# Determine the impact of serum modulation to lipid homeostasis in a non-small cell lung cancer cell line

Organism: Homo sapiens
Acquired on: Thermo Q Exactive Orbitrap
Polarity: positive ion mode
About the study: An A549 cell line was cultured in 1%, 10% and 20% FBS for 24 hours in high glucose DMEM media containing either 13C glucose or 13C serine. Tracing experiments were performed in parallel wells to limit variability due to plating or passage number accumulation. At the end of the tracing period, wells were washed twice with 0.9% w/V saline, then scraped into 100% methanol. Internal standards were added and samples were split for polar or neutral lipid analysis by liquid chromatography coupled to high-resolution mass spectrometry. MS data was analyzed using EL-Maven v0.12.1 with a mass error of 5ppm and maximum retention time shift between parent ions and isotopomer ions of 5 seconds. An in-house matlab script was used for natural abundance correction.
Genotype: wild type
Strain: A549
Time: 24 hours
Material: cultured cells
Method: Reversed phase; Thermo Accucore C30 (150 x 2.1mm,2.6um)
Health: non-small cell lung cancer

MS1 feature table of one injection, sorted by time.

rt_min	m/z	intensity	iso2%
16.66	723.585	7.7e4	-
16.66	833.579	7.3e4	-
16.67	564.430	1.4e5	-
16.68	569.381	6.1e4	-
16.69	712.548	2.5e5	-
16.69	700.233	1.9e5	33
16.69	411.430	8.5e4	-
16.69	341.360	7.1e4	-
16.70	721.578	1.1e5	-
16.75	677.558	1.3e5	-
16.75	411.093	9.1e4	-
16.75	878.636	6.2e4	-
16.76	830.568	1.8e5	21
16.76	774.280	6.1e4	-
16.77	747.593	7.5e4	-
16.78	741.574	2.5e5	-
16.78	739.567	2.1e5	-
16.79	737.561	1.4e5	-
16.79	877.634	1.2e5	-
16.81	738.564	1.3e5	-
16.82	743.580	2.0e5	66
16.82	740.570	1.7e5	-
16.84	856.584	2.3e5	-
16.87	697.585	7.9e4	96
16.87	741.516	6.5e4	-
16.88	738.504	1.1e5	-
16.89	236.222	6.6e4	-
16.91	695.579	6.2e4	-
16.93	695.531	1.6e5	-
16.93	540.159	7.9e4	-
16.93	698.541	7.4e4	-
16.94	519.138	2.7e5	28
16.94	700.548	8.3e4	-
16.94	703.558	8.0e4	-
16.94	905.584	7.4e4	-
16.96	696.535	9.2e4	-
16.96	699.545	7.0e4	-
16.97	415.036	1.1e5	-
16.97	505.103	7.4e4	-
16.97	705.565	6.7e4	-
16.99	586.437	1.0e5	-
16.99	610.576	9.4e4	-
17.01	300.061	6.4e4	-
17.03	724.557	6.0e4	-
17.04	795.603	2.6e5	37
17.04	788.579	1.8e5	-
17.04	802.534	8.8e4	-
17.05	789.583	2.3e5	-
17.05	787.576	1.7e5	-
17.05	640.586	1.7e5	-
17.08	805.545	6.7e4	-
17.09	715.581	1.9e5	-
17.09	675.588	7.9e4	-
17.09	591.224	6.1e4	-
17.10	730.578	6.2e4	-
17.11	1026.318	1.3e5	72
17.12	828.549	6.1e4	-
17.16	371.162	7.5e4	-
17.16	337.074	6.1e4	-
17.17	771.563	8.1e4	-
17.18	768.552	1.4e5	-
17.18	664.526	1.4e5	-
17.18	667.536	1.0e5	-
17.19	365.105	9.0e4	-
17.19	607.391	8.2e4	-
17.20	738.505	1.5e5	-
17.20	538.555	1.4e5	-
17.20	741.516	1.1e5	-
17.21	638.268	7.8e4	-
17.21	324.216	6.7e4	-
17.23	466.534	9.5e4	-
17.23	521.528	8.6e4	-
17.24	795.571	8.4e4	-
17.24	329.210	6.4e4	-
17.27	767.532	2.6e5	26
17.27	797.578	1.5e5	-
17.27	794.568	1.5e5	-
17.27	568.565	6.6e4	-
17.28	786.503	6.6e4	-
17.29	696.495	7.8e4	-
17.30	310.143	6.0e4	-
17.31	453.238	6.3e4	-
17.32	384.193	7.6e4	-
17.32	304.248	6.7e4	-
17.33	766.587	7.5e4	-
17.33	357.066	7.8e4	-
17.34	681.521	1.9e5	-
17.35	736.556	7.8e4	-
17.36	836.217	2.8e5	-
17.36	748.566	2.2e5	-
17.37	767.590	1.3e5	-
17.37	560.468	9.3e4	-
17.37	298.081	6.8e4	-
17.38	768.593	1.0e5	-
17.38	438.306	6.0e4	-
17.39	770.568	2.7e5	20
17.39	690.542	1.6e5	-
17.39	695.629	1.1e5	-
17.39	322.174	9.6e4	-
17.39	565.423	6.7e4	-
